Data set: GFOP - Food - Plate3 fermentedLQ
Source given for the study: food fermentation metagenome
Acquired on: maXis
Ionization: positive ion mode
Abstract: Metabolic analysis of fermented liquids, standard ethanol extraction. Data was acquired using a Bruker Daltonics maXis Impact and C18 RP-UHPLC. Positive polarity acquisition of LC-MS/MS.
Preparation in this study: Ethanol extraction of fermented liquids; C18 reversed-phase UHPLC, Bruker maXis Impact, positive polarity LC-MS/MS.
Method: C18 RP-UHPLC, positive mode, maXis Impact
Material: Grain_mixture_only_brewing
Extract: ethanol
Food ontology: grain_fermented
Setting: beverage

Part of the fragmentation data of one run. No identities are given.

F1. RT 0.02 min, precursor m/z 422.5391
116.983 183
131.002 999
149.014 919
167.022 498

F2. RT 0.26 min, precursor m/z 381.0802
118.086 485
152.109 153
198.114 278
199.114 128
200.128 257
203.054 999
216.124 235
217.070 126
360.167 185
361.168 162
362.180 374
363.182 167
378.176 337
379.181 327

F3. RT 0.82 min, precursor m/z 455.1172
97.026 53
127.040 85
139.040 231
165.052 48
188.070 118
273.123 48
293.063 860
293.138 48
294.067 151
435.182 60
437.179 51
452.187 81
453.188 87
455.114 999

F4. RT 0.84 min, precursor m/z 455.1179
123.045 113
139.038 196
149.015 69
165.054 66
207.068 53
258.139 57
276.142 63
291.088 62
293.066 600
293.150 77
294.065 125
452.184 91
453.198 79
455.117 999

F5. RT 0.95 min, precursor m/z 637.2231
127.041 40
132.082 35
144.080 43
146.060 91
188.071 999
189.075 141
205.099 370
206.102 35
243.087 25
253.075 28
271.081 68
622.033 31
635.195 29
635.247 31

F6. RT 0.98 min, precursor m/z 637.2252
136.070 21
146.061 51
159.091 26
188.071 999
189.075 165
190.075 22
205.098 288
206.102 102
225.070 24
271.085 63
473.200 21
634.260 25
635.186 33
635.291 26

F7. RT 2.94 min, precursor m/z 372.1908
98.061 62
127.039 61
131.129 319
157.109 319
230.141 94
277.086 67
291.163 434
293.082 347
294.082 84
295.098 999
296.102 161
321.078 528
322.079 124
372.189 128

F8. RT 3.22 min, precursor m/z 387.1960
114.105 168
131.129 512
157.111 466
201.057 143
293.081 151
306.169 774
306.670 338
307.096 262
323.092 296
325.108 998
326.113 154
351.088 999
352.088 155
387.194 204

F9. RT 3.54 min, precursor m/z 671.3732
157.098 236
224.104 255
242.113 421
313.188 228
323.173 220
341.182 321
380.195 283
398.204 308
458.264 421
469.279 467
479.265 557
497.273 529
515.282 483
671.371 999

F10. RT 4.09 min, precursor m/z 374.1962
95.074 36
138.128 999
139.131 95
147.045 240
148.048 38
149.059 50
163.078 37
173.061 164
177.053 47
191.074 65
201.055 152
207.111 44
219.066 792
220.070 153

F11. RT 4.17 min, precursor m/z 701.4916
85.031 38
116.073 49
244.139 48
296.123 43
337.151 59
467.210 47
581.270 42
699.289 84
699.351 57
701.494 999

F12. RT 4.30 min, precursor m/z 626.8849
86.097 105
183.148 212
185.163 94
282.181 68
520.810 202
521.308 207
531.327 144
541.011 87
542.012 80
623.034 405
624.034 999
625.034 81
625.254 82
625.292 65
